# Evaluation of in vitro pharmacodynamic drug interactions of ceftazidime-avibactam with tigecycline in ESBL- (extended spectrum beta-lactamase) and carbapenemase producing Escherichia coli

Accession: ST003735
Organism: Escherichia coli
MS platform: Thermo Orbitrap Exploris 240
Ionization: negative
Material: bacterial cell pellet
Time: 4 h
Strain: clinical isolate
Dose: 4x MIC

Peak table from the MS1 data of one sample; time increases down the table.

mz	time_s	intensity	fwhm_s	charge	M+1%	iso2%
489.093	839	2.0e5	5	1	19	-
205.036	839	1.7e5	7	-	-	-
236.988	839	1.3e5	6	-	-	-
97.293	839	8.8e4	6	-	-	-
469.120	840	1.2e6	4	1	19	4
134.895	840	4.6e5	4	-	-	-
89.025	840	4.0e5	28	-	-	-
801.325	840	1.8e5	6	-	-	-
426.023	840	1.4e5	13	1	11	-
449.106	840	1.4e5	11	1	18	-
263.476	840	1.1e5	9	2	28	-
341.147	841	8.4e4	5	-	-	-
505.989	841	7.3e5	10	1	12	-
433.132	841	1.4e5	11	1	20	-
194.906	843	2.0e6	14	-	-	-
146.966	843	1.7e5	3	-	-	-
220.971	843	8.5e4	15	-	-	-
235.954	844	2.7e5	12	-	-	-
61.018	845	2.2e6	8	-	-	-
210.932	845	2.2e5	12	-	-	-
208.935	846	5.9e5	12	-	-	-
134.895	846	5.0e5	9	-	-	-
272.883	846	3.8e5	11	-	-	-
288.909	846	9.4e4	11	-	-	-
313.931	846	2.9e5	11	-	-	-
423.994	846	1.1e5	7	-	-	-
61.018	847	1.9e6	4	-	-	-
402.012	847	1.2e6	7	1	10	3
116.929	847	4.6e5	11	-	-	-
273.883	847	8.2e4	11	-	-	-
73.030	848	4.5e5	3	-	-	-
179.038	848	1.6e5	9	-	-	-
286.912	850	2.2e5	11	-	-	-
61.018	850	1.9e6	6	-	-	-
65.015	851	3.0e5	15	-	-	-
179.125	851	9.0e5	2	-	-	-
83.025	851	6.1e5	23	-	-	-
106.041	851	4.2e5	3	-	-	-
173.105	851	2.8e5	2	-	-	-
604.070	852	3.9e5	5	1	19	4
73.030	853	4.4e5	4	-	-	-
620.054	853	2.0e5	6	1	24	-
179.038	853	1.7e5	6	-	-	-
172.958	855	6.5e5	9	-	-	-
73.030	855	4.7e5	4	-	-	-
375.219	855	1.6e5	10	1	9	-
61.018	856	2.1e6	8	-	-	-
381.239	856	2.3e5	10	-	-	-
255.108	856	1.3e5	15	-	-	-
397.213	856	8.2e4	9	-	-	-
136.100	856	6.4e5	6	-	-	-
178.121	856	5.8e5	9	-	-	-
131.083	856	2.5e5	9	1	6	-
162.098	856	1.9e5	9	-	-	-
533.368	856	1.9e5	7	-	-	-
359.257	856	1.9e5	8	-	-	-
569.345	856	1.4e5	6	-	-	-
160.083	856	1.1e5	13	-	-	-
395.234	856	1.1e5	9	-	-	-
277.102	856	1.1e5	13	-	-	-
389.214	856	7.4e4	8	-	-	-
539.389	857	1.8e5	6	-	-	-
575.365	857	1.2e5	7	-	-	-
353.237	857	1.1e5	8	-	-	-
172.958	858	6.8e5	4	-	-	-
261.128	858	3.5e5	16	-	-	-
180.122	858	1.7e5	8	-	-	-
742.068	858	4.9e5	7	1	22	6
179.038	859	1.8e5	34	-	-	-
61.018	860	1.9e6	4	-	-	-
264.102	861	9.4e4	14	-	-	-
61.018	861	2.0e6	4	-	-	-
106.041	863	2.0e5	6	-	-	-
237.083	863	1.1e5	19	-	-	-
141.017	864	1.9e6	10	-	-	-
73.030	864	4.7e5	4	-	-	-
61.018	865	1.9e6	8	-	-	-
172.958	865	5.7e5	6	-	-	-
260.078	866	9.4e4	6	1	12	-
444.057	869	1.6e5	27	-	-	-
141.017	870	1.8e6	6	-	-	-
73.030	871	4.5e5	14	-	-	-
194.906	873	1.3e6	12	-	-	-
355.979	873	8.6e4	44	-	-	-
195.906	875	2.1e5	13	1	12	-
78.959	875	1.8e5	5	-	-	-
305.069	875	8.7e4	7	2	33	-
166.975	876	2.2e5	7	-	-	-
442.018	877	6.0e5	9	1	15	3
145.098	878	1.9e6	2	-	-	-
106.041	878	2.0e5	3	-	-	-
172.958	878	6.6e5	10	-	-	-
89.025	878	3.7e5	13	-	-	-
246.062	879	3.8e5	6	1	11	-
228.052	879	1.8e5	6	1	11	-
482.962	879	1.7e5	11	-	-	-
173.958	879	8.2e4	21	-	-	-
203.057	880	8.1e4	13	-	-	-
61.018	881	2.0e6	12	-	-	-
146.102	881	3.1e5	8	1	8	-
150.115	881	2.3e5	8	-	-	-
243.075	881	9.3e4	9	-	-	-
172.958	881	8.6e5	8	-	-	-
196.995	881	3.6e5	13	1	4	7
227.102	881	3.1e5	9	1	9	-
325.084	881	2.6e5	7	1	14	8
319.064	881	2.5e5	8	-	-	-
232.925	881	2.2e5	35	-	-	-
154.948	881	2.1e5	21	-	-	-
230.076	881	9.9e4	9	-	-	-
319.206	881	9.6e4	8	-	-	-
249.096	881	8.9e4	11	-	-	-
233.122	882	2.9e5	11	-	-	-
160.083	882	1.2e5	9	-	-	-
236.096	882	1.1e5	10	-	-	-
209.077	882	9.4e4	11	-	-	-
115.004	882	7.9e4	44	-	-	-
346.027	882	7.6e4	58	-	-	-
146.966	883	1.0e6	22	-	-	-
119.947	883	7.7e4	13	-	-	-
61.018	888	1.9e6	4	-	-	-
60.020	889	9.5e4	9	-	-	-
579.027	889	7.8e5	6	1	17	6
616.983	889	7.9e4	6	1	17	-
402.996	890	2.2e5	7	1	13	-
289.010	890	1.4e5	6	2	19	-
601.009	890	1.4e5	6	1	19	-
638.965	890	8.1e4	5	-	-	-
134.895	891	2.7e5	4	-	-	-
314.931	892	9.5e4	41	-	-	-
61.018	894	1.9e6	2	-	-	-
116.929	894	4.0e5	16	-	-	-
278.001	898	2.3e5	62	-	-	-
61.018	898	2.0e6	5	-	-	-
313.931	898	2.6e5	16	-	-	-
272.883	899	3.1e5	19	-	-	-
286.912	899	2.7e5	37	-	-	-
116.929	899	5.0e5	5	-	-	-
66.186	899	2.5e5	3	-	-	-
288.909	899	1.5e5	16	-	-	-
66.241	899	9.0e4	3	-	-	-
250.982	900	3.5e5	44	-	-	-
209.934	900	9.1e4	10	-	-	-
247.990	900	8.8e4	9	-	-	-
208.935	901	7.7e5	19	-	-	-
252.979	901	1.6e5	31	-	-	-
134.895	901	4.7e5	9	-	-	-
210.932	901	3.1e5	19	-	-	-
133.992	901	1.1e5	21	-	-	-
65.015	902	2.6e5	54	-	-	-
106.041	902	2.4e5	4	-	-	-
61.018	903	2.1e6	6	-	-	-
133.014	903	1.3e6	71	1	5	1
66.186	903	5.8e5	4	-	-	-
134.895	903	5.1e5	2	-	-	-
121.030	903	1.4e5	291	-	-	-
644.610	904	1.4e5	14	-	-	-
196.903	904	7.6e4	7	-	-	-
61.018	904	2.1e6	3	-	-	-
66.241	904	3.3e5	5	-	-	-
637.125	904	1.5e5	14	1	23	-
647.614	904	1.0e5	14	2	55	-
306.077	905	2.6e5	12	1	13	-
112.937	905	2.3e5	4	-	-	-
61.018	906	2.1e6	5	-	-	-
89.025	906	3.9e5	38	-	-	-
136.892	906	2.3e5	16	-	-	-
265.148	906	8.7e4	9	-	-	-
595.623	906	7.6e4	7	-	-	-
134.895	907	6.5e5	9	-	-	-
73.030	907	4.8e5	15	-	-	-
618.147	907	2.9e5	12	2	47	-
78.959	907	8.8e4	7	-	-	-
645.112	907	7.9e4	12	-	-	-
628.636	908	2.0e5	13	-	-	-
66.297	908	2.0e5	6	-	-	-
87.009	908	8.9e4	12	-	-	-
166.975	908	8.2e4	6	-	-	-
66.186	908	1.5e6	7	-	-	-
614.641	908	1.2e6	10	2	51	-
66.241	908	7.2e5	6	-	-	-
184.986	908	6.0e5	7	1	4	-
655.643	908	1.1e5	9	2	45	-
96.960	908	1.1e5	6	-	-	-
67.407	908	9.0e4	7	-	-	-
244.953	908	7.9e4	5	-	-	-
148.918	908	7.5e4	6	-	-	-
155.002	909	8.4e5	83	-	-	-
134.895	909	6.3e5	4	-	-	-
617.646	909	6.1e5	12	1	23	-
625.632	909	5.4e5	12	2	52	-
158.939	909	1.6e5	21	-	-	-
633.619	909	1.4e5	13	1	37	-
226.942	909	1.3e5	5	-	-	-
596.190	909	1.2e5	6	-	-	-
645.626	909	9.6e4	6	2	107	-
644.651	909	9.0e4	8	2	47	-
191.020	909	1.6e6	8	1	8	-
205.036	909	4.8e5	10	-	-	-
179.038	909	2.3e5	37	-	-	-
